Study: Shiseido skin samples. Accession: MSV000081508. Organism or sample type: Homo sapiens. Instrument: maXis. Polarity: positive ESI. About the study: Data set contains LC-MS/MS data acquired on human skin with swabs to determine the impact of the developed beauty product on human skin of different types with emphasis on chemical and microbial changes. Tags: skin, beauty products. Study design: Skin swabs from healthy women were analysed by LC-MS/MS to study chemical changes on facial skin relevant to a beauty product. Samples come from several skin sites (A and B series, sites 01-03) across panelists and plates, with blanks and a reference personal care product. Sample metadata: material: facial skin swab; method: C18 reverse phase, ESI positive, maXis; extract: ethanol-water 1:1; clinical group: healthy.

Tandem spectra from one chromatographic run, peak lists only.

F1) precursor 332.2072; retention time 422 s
<pre>
75.0259, 1223
145.0560, 2356
151.1086, 1565
160.0553, 3777
167.1228, 1475
191.0737, 1619
193.0415, 1456
204.0900, 1439
213.0905, 1996
220.9837, 1709
222.2349, 1456
263.0784, 1511
279.1540, 1385
332.2036, 10000
</pre>

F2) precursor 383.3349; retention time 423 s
<pre>
95.0467, 1107
151.1105, 956
155.0906, 1371
173.1666, 1497
195.1066, 969
197.1307, 1346
213.1588, 1295
214.1708, 1710
227.1806, 1069
251.1862, 1094
297.2626, 969
337.3000, 881
365.3171, 4150
383.3319, 10000
</pre>

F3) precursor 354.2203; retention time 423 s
<pre>
107.0869, 6864
130.9991, 10000
147.0820, 6767
184.0634, 6767
193.1652, 6470
196.0770, 9703
232.8616, 7648
245.2256, 8530
263.2427, 8530
275.1240, 5881
309.9086, 4805
321.1079, 6568
336.2386, 5589
337.2744, 7059
</pre>

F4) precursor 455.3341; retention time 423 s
<pre>
146.0895, 1204
204.0706, 789
230.1482, 664
253.0904, 633
255.2530, 623
281.2844, 893
283.2627, 1318
286.2509, 696
298.1002, 820
316.8617, 820
348.0780, 945
361.2332, 934
453.3185, 10000
453.3643, 1080
</pre>

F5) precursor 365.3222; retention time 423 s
<pre>
96.0898, 1235
123.1189, 1370
157.1031, 2142
157.1283, 402
159.1150, 1399
195.1140, 967
197.1322, 491
233.0586, 1042
254.9012, 1354
257.7687, 253
293.7137, 283
295.2565, 1562
363.0404, 685
365.3233, 10000
</pre>

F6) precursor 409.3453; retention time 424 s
<pre>
81.0703, 669
138.9844, 723
175.1267, 488
235.1861, 524
273.1407, 1176
307.9073, 434
308.2969, 10000
309.2092, 479
309.3185, 606
311.9126, 407
322.2212, 886
362.3353, 986
364.9439, 543
409.3434, 9341
</pre>

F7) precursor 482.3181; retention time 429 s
<pre>
89.0604, 3108
107.0733, 1436
157.0513, 1453
254.1472, 2483
255.2483, 1824
329.1934, 1588
358.1693, 1672
426.3537, 1351
462.2396, 1233
466.3463, 1368
471.3228, 1976
472.8506, 1808
479.8101, 2246
482.3169, 10000
</pre>

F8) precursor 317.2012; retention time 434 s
<pre>
154.0600, 2709
167.0650, 5696
197.0769, 1197
198.0851, 10000
199.0806, 1330
207.0575, 1282
220.1302, 1210
225.0727, 1294
245.0759, 1850
263.0809, 2841
281.0973, 1221
283.2619, 7349
284.2652, 2043
307.1096, 7222
</pre>

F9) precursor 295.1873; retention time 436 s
<pre>
145.0155, 758
151.1073, 804
154.0570, 1322
175.0253, 1304
176.0691, 10000
177.0701, 850
207.0560, 1118
209.0520, 749
219.0520, 1812
237.0619, 665
263.0747, 1174
283.2629, 804
293.2043, 1035
295.1832, 8052
</pre>

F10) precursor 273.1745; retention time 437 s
<pre>
119.0301, 489
132.0458, 1810
141.0494, 1277
153.0488, 1160
154.0573, 10000
175.0304, 959
193.0357, 553
208.0630, 489
219.0598, 499
228.0624, 582
237.0631, 1106
245.0729, 455
263.0812, 2935
273.1727, 4211
</pre>

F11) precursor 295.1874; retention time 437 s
<pre>
145.0169, 561
145.0515, 687
154.0549, 1067
167.0646, 989
176.0688, 5557
207.0473, 729
219.0529, 892
220.0537, 524
237.0617, 1309
251.0859, 627
263.0789, 1332
283.2686, 1580
284.2686, 567
295.1836, 10000
</pre>

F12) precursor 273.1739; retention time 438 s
<pre>
95.0883, 431
125.0908, 376
141.0496, 431
154.0577, 10000
175.0224, 312
219.0508, 403
219.1118, 307
225.0608, 353
233.0845, 325
237.0628, 522
251.1574, 348
263.0777, 2255
264.0844, 389
273.1719, 6646
</pre>

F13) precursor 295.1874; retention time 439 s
<pre>
145.0526, 470
154.0556, 559
167.0600, 724
168.0685, 703
175.0265, 515
176.0692, 6494
189.0475, 757
219.0544, 1538
237.0626, 923
263.0780, 675
283.2594, 1692
284.2663, 641
289.1001, 520
295.1861, 10000
</pre>

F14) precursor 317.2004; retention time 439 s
<pre>
154.0670, 2192
161.1362, 1985
176.0741, 3328
177.0683, 1702
198.0800, 7031
207.0544, 1833
219.0505, 2666
237.0639, 3479
263.0885, 4158
281.0865, 3120
283.2622, 5220
295.6884, 1985
307.1075, 4385
317.1999, 10000
</pre>

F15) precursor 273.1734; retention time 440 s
<pre>
154.0575, 10000
157.0184, 1080
176.1319, 463
203.8794, 1431
203.9808, 1305
227.1259, 1192
255.2139, 1234
273.1710, 6577
</pre>

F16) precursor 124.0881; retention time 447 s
<pre>
107.0607, 1075
124.0877, 10000
</pre>

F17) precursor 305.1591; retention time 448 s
<pre>
111.1191, 828
195.8786, 710
244.2252, 171
267.1974, 657
303.1396, 522
303.2260, 891
305.1564, 10000
</pre>

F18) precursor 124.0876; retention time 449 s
<pre>
107.0621, 1504
124.0884, 10000
</pre>

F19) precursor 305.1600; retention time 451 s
<pre>
232.0835, 622
259.1061, 546
305.1591, 10000
</pre>

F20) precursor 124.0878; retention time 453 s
<pre>
123.0911, 1813
123.7912, 1088
124.0404, 1278
124.0892, 10000
</pre>

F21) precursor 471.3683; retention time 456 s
<pre>
117.0936, 718
129.0539, 479
131.0672, 642
186.0781, 484
227.1591, 528
251.0493, 452
326.0001, 430
343.2960, 386
437.3820, 555
453.7620, 500
455.3328, 550
468.3420, 452
469.3487, 3396
471.3647, 10000
</pre>

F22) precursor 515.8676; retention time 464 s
<pre>
95.0866, 4766
169.0582, 4810
177.1155, 3574
189.0460, 3362
189.1163, 4468
311.2978, 10000
336.7357, 3362
396.7390, 3403
481.2585, 5449
483.3568, 3403
493.3217, 4810
507.8614, 4043
513.3730, 8594
514.3314, 3489
</pre>

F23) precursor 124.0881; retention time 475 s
<pre>
84.0593, 768
124.0875, 10000
</pre>

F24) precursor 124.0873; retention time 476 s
<pre>
123.0551, 265
123.0949, 2316
124.0367, 235
124.0609, 559
124.0866, 10000
</pre>

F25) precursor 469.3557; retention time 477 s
<pre>
175.1001, 9233
210.1233, 4309
261.1112, 4309
271.1338, 7845
281.0062, 10000
283.2846, 9233
284.7458, 5000
290.1394, 5310
325.3156, 5155
343.3246, 5849
397.3705, 5231
420.0617, 6768
429.3111, 5231
466.7089, 5694
</pre>

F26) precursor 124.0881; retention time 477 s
<pre>
105.9336, 374
124.0888, 10000
</pre>

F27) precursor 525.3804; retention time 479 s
<pre>
89.0589, 163
117.0956, 186
133.0844, 196
175.1504, 174
177.1110, 339
253.1350, 176
271.1623, 166
310.2824, 272
311.2915, 412
312.2906, 182
487.3116, 190
490.3952, 202
507.4153, 198
525.3765, 10000
</pre>

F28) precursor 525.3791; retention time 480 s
<pre>
157.0852, 164
169.1980, 164
190.8974, 176
212.9717, 144
219.1453, 163
244.2150, 188
310.2927, 134
312.2996, 149
496.7224, 151
500.1306, 215
515.8660, 141
522.4312, 220
523.3907, 154
525.3754, 10000
</pre>

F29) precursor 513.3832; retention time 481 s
<pre>
117.0896, 1272
161.1142, 1272
177.1150, 1305
203.1768, 1433
204.1902, 1724
227.1756, 1787
268.2616, 1368
269.2874, 1964
352.2555, 1256
390.1873, 1545
487.4522, 2576
510.3914, 1594
511.3493, 2690
513.3775, 10000
</pre>

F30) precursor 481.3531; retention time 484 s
<pre>
108.0741, 497
131.0853, 759
165.1588, 363
224.0720, 674
225.8494, 481
282.2733, 692
298.8695, 666
301.2067, 742
311.2928, 666
417.2867, 472
464.7178, 472
479.3318, 287
479.4224, 573
481.3524, 10000
</pre>
